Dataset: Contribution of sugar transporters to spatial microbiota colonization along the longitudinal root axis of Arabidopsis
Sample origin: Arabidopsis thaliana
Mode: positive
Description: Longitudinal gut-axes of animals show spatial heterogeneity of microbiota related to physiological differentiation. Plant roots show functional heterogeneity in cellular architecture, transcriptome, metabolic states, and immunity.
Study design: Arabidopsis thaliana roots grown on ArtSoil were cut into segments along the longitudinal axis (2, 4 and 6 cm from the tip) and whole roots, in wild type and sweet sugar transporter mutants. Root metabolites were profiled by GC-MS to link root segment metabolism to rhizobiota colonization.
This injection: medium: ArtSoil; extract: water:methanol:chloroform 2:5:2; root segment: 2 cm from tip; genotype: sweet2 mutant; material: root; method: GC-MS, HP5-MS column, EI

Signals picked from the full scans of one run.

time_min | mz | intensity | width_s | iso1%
21.11 | 143.0 | 3.4e3 | 2 | 19
21.11 | 113.0 | 2.7e3 | 2 | -
21.11 | 139.0 | 2.3e3 | 2 | -
21.11 | 112.0 | 2.3e3 | 2 | -
21.11 | 246.1 | 1.6e3 | 2 | -
21.11 | 169.1 | 1.4e3 | 2 | -
21.11 | 173.0 | 1.3e3 | 2 | -
21.11 | 497.4 | 1.2e3 | 2 | 35
21.11 | 198.0 | 1.1e3 | 1 | -
21.11 | 138.0 | 1.1e3 | 2 | -
21.11 | 83.1 | 5.7e3 | 2 | -
21.11 | 71.1 | 5.2e3 | 2 | -
21.11 | 111.1 | 5.2e3 | 2 | -
21.11 | 129.0 | 5.1e3 | 2 | -
21.11 | 247.1 | 4.3e3 | 1 | 22
21.11 | 98.0 | 4.0e3 | 2 | -
21.11 | 85.1 | 3.6e3 | 2 | -
21.11 | 213.1 | 3.6e3 | 2 | 25
21.11 | 70.0 | 3.1e3 | 2 | -
21.11 | 159.0 | 2.8e3 | 2 | -
21.11 | 157.0 | 2.4e3 | 2 | -
21.11 | 84.0 | 2.4e3 | 2 | -
21.11 | 66.9 | 2.3e3 | 12 | -
21.11 | 109.0 | 2.3e3 | 2 | -
21.11 | 172.0 | 2.0e3 | 2 | -
21.11 | 99.0 | 2.0e3 | 2 | -
21.11 | 123.1 | 1.9e3 | 2 | -
21.11 | 325.1 | 1.9e3 | 2 | 24
21.11 | 229.1 | 1.8e3 | 2 | -
21.11 | 170.0 | 1.7e3 | 2 | -
21.11 | 171.0 | 1.3e3 | 2 | -
21.11 | 228.1 | 1.1e3 | 1 | -
21.11 | 185.0 | 9.7e2 | 2 | -
21.12 | 201.1 | 7.7e3 | 2 | 22
21.12 | 341.1 | 6.4e3 | 2 | 28
21.12 | 145.0 | 3.8e3 | 2 | -
21.12 | 357.3 | 3.6e3 | 2 | 40
21.12 | 82.0 | 2.9e3 | 3 | -
21.12 | 215.1 | 2.4e3 | 2 | 24
21.12 | 231.1 | 1.1e3 | 1 | -
21.12 | 140.0 | 9.6e2 | 2 | -
21.12 | 115.9 | 1.5e3 | 4 | -
21.12 | 119.9 | 1.2e3 | 28 | -
21.15 | 204.0 | 1.7e3 | 2 | -
21.17 | 156.7 | 1.1e3 | 2 | -
21.18 | 87.9 | 1.5e3 | 27 | -
21.18 | 166.8 | 1.0e3 | 3 | -
21.18 | 198.0 | 1.0e3 | 3 | -
21.19 | 213.1 | 5.5e3 | 2 | 23
21.19 | 143.0 | 3.6e3 | 2 | 17
21.19 | 171.0 | 2.0e3 | 3 | -
21.19 | 128.0 | 1.7e3 | 3 | -
21.19 | 408.1 | 1.2e3 | 1 | 42
21.19 | 117.0 | 8.0e3 | 3 | -
21.19 | 341.2 | 8.0e3 | 3 | 28
21.19 | 83.1 | 6.7e3 | 3 | -
21.19 | 145.0 | 5.6e3 | 2 | -
21.19 | 247.1 | 5.2e3 | 2 | 21
21.19 | 357.3 | 5.1e3 | 3 | 35
21.19 | 85.1 | 4.8e3 | 3 | -
21.19 | 98.1 | 4.7e3 | 3 | -
21.19 | 159.1 | 4.7e3 | 2 | 16
21.19 | 156.0 | 4.2e3 | 3 | -
21.19 | 70.0 | 4.2e3 | 3 | -
21.19 | 112.1 | 3.5e3 | 3 | -
21.19 | 246.1 | 3.4e3 | 2 | -
21.19 | 113.1 | 3.3e3 | 3 | -
21.19 | 139.1 | 3.1e3 | 3 | -
21.19 | 84.0 | 3.0e3 | 3 | -
21.19 | 231.1 | 2.9e3 | 2 | -
21.19 | 109.1 | 2.9e3 | 3 | -
21.19 | 173.0 | 2.6e3 | 3 | -
21.19 | 215.1 | 2.6e3 | 2 | -
21.19 | 169.1 | 2.4e3 | 2 | -
21.19 | 228.1 | 2.4e3 | 2 | -
21.19 | 116.0 | 1.7e3 | 3 | -
21.19 | 138.0 | 1.4e3 | 2 | -
21.19 | 68.1 | 1.3e3 | 3 | -
21.19 | 257.0 | 1.2e3 | 3 | -
21.19 | 199.0 | 1.2e3 | 2 | -
21.19 | 168.1 | 1.1e3 | 3 | -
21.19 | 97.0 | 7.9e3 | 8 | -
21.19 | 111.1 | 7.7e3 | 3 | -
21.19 | 129.0 | 6.4e3 | 3 | -
21.19 | 71.1 | 6.2e3 | 3 | -
21.19 | 132.0 | 4.7e3 | 3 | -
21.19 | 95.1 | 4.5e3 | 3 | -
21.19 | 81.0 | 4.3e3 | 4 | -
21.19 | 82.0 | 3.6e3 | 3 | -
21.19 | 229.1 | 2.6e3 | 3 | -
21.19 | 172.0 | 2.4e3 | 2 | -
21.19 | 154.1 | 2.4e3 | 3 | -
21.19 | 170.0 | 1.7e3 | 3 | -
21.19 | 110.0 | 1.6e3 | 3 | -
21.19 | 114.0 | 1.1e3 | 3 | -
21.19 | 230.1 | 9.8e2 | 3 | -
21.20 | 157.0 | 2.7e3 | 3 | -
21.20 | 123.0 | 2.3e3 | 3 | -
21.20 | 497.4 | 1.7e3 | 3 | 34
21.20 | 155.0 | 1.2e3 | 4 | -
21.20 | 130.0 | 1.4e3 | 4 | -
21.21 | 137.0 | 1.7e3 | 4 | -
21.21 | 324.2 | 2.0e3 | 2 | -
21.21 | 72.0 | 1.9e3 | 5 | -
21.21 | 118.0 | 1.4e3 | 4 | -
21.21 | 185.1 | 5.6e3 | 2 | 20
21.21 | 99.1 | 2.9e3 | 3 | -
21.21 | 325.1 | 1.9e3 | 3 | -
21.21 | 395.4 | 1.6e3 | 2 | 28
21.21 | 414.3 | 1.6e3 | 2 | -
21.21 | 141.0 | 1.1e3 | 3 | -
21.25 | 165.9 | 1.2e3 | 27 | -
21.27 | 165.8 | 1.2e3 | 4 | -
21.27 | 156.7 | 9.8e2 | 3 | -
21.28 | 232.0 | 1.2e3 | 3 | -
21.35 | 165.8 | 1.0e3 | 5 | -
21.36 | 96.8 | 4.6e3 | 2 | -
21.38 | 88.1 | 1.2e3 | 2 | -
21.39 | 95.1 | 1.4e3 | 7 | -
21.41 | 204.0 | 1.5e3 | 3 | -
21.41 | 96.9 | 4.8e3 | 4 | -
21.46 | 417.0 | 1.9e3 | 2 | 35
21.46 | 156.8 | 1.3e3 | 7 | -
21.46 | 285.0 | 1.0e3 | 3 | 26
21.46 | 234.9 | 1.0e3 | 5 | -
21.46 | 369.1 | 8.8e3 | 2 | 33
21.46 | 205.0 | 4.1e3 | 2 | -
21.46 | 339.0 | 2.6e3 | 2 | -
21.46 | 284.0 | 2.5e3 | 3 | -
21.46 | 403.0 | 2.5e3 | 2 | 28
21.46 | 489.1 | 2.2e3 | 2 | 31
21.46 | 325.9 | 1.6e3 | 2 | -
21.46 | 577.2 | 1.4e3 | 2 | -
21.46 | 415.0 | 5.4e3 | 2 | -
21.46 | 505.1 | 4.7e3 | 2 | 35
21.46 | 401.0 | 4.6e3 | 2 | -
21.46 | 324.9 | 4.1e3 | 2 | -
21.46 | 279.0 | 3.8e3 | 2 | -
21.46 | 416.0 | 2.6e3 | 2 | -
21.46 | 145.0 | 2.5e3 | 2 | -
21.46 | 338.9 | 2.2e3 | 2 | -
21.46 | 401.9 | 2.1e3 | 2 | -
21.46 | 399.0 | 2.1e3 | 2 | -
21.46 | 280.0 | 1.5e3 | 2 | -
21.46 | 219.0 | 1.5e3 | 2 | -
21.46 | 458.9 | 1.4e3 | 1 | -
21.46 | 353.0 | 1.1e3 | 2 | -
21.46 | 399.9 | 1.1e3 | 2 | -
21.47 | 460.9 | 1.7e3 | 2 | -
21.47 | 475.0 | 1.5e3 | 2 | -
21.47 | 340.1 | 1.2e3 | 2 | -
21.47 | 413.0 | 1.2e3 | 2 | 40
21.47 | 476.0 | 1.0e3 | 1 | -
21.47 | 141.1 | 1.0e3 | 8 | -
21.48 | 66.9 | 1.5e3 | 19 | -
21.53 | 95.1 | 1.4e3 | 4 | -
21.56 | 223.0 | 9.9e2 | 3 | -
21.58 | 158.0 | 2.0e3 | 16 | -
21.58 | 126.0 | 2.0e3 | 23 | -
21.59 | 66.1 | 3.2e3 | 2 | -
21.59 | 156.7 | 1.0e3 | 3 | -
21.61 | 216.0 | 1.1e3 | 2 | -
21.61 | 142.9 | 1.1e3 | 3 | -
21.62 | 197.0 | 7.6e3 | 2 | 23
21.62 | 259.0 | 2.2e3 | 2 | -
21.62 | 157.0 | 1.5e3 | 6 | -
21.62 | 217.1 | 7.4e3 | 2 | -
21.62 | 204.1 | 5.7e3 | 2 | -
21.62 | 129.0 | 3.5e3 | 2 | -
21.62 | 319.1 | 1.4e3 | 2 | -
21.62 | 293.1 | 1.0e3 | 1 | 32
21.62 | 318.1 | 2.4e3 | 2 | -
21.62 | 289.1 | 1.8e3 | 2 | 29
21.62 | 433.2 | 1.7e3 | 2 | 37
21.62 | 305.1 | 1.6e3 | 2 | 34
21.62 | 219.0 | 1.3e3 | 3 | -
21.62 | 230.0 | 1.2e3 | 2 | -
21.62 | 391.0 | 1.0e3 | 3 | -
21.63 | 218.0 | 2.7e3 | 2 | -
21.70 | 96.9 | 5.6e3 | 16 | -
21.76 | 111.2 | 1.4e3 | 2 | -
21.78 | 95.0 | 1.8e3 | 16 | -
21.79 | 165.9 | 1.4e3 | 26 | -
21.80 | 145.9 | 9.7e2 | 2 | -
21.82 | 295.1 | 3.6e3 | 2 | 31
21.82 | 222.0 | 2.0e3 | 2 | -
21.83 | 221.0 | 6.9e3 | 2 | -
21.83 | 369.1 | 1.8e3 | 2 | -
21.89 | 96.8 | 6.0e3 | 6 | -
21.91 | 104.0 | 1.6e3 | 1 | -
21.93 | 155.0 | 1.3e3 | 22 | -
21.94 | 169.0 | 3.5e3 | 2 | -
21.94 | 243.0 | 3.2e3 | 2 | -
21.94 | 293.0 | 1.4e3 | 1 | -
21.94 | 232.0 | 1.1e3 | 2 | -
21.94 | 244.0 | 1.1e3 | 1 | -
21.94 | 229.1 | 1.0e3 | 2 | -
21.94 | 129.0 | 4.7e3 | 2 | -
21.94 | 271.1 | 3.7e3 | 2 | -
21.94 | 219.0 | 1.9e3 | 2 | -
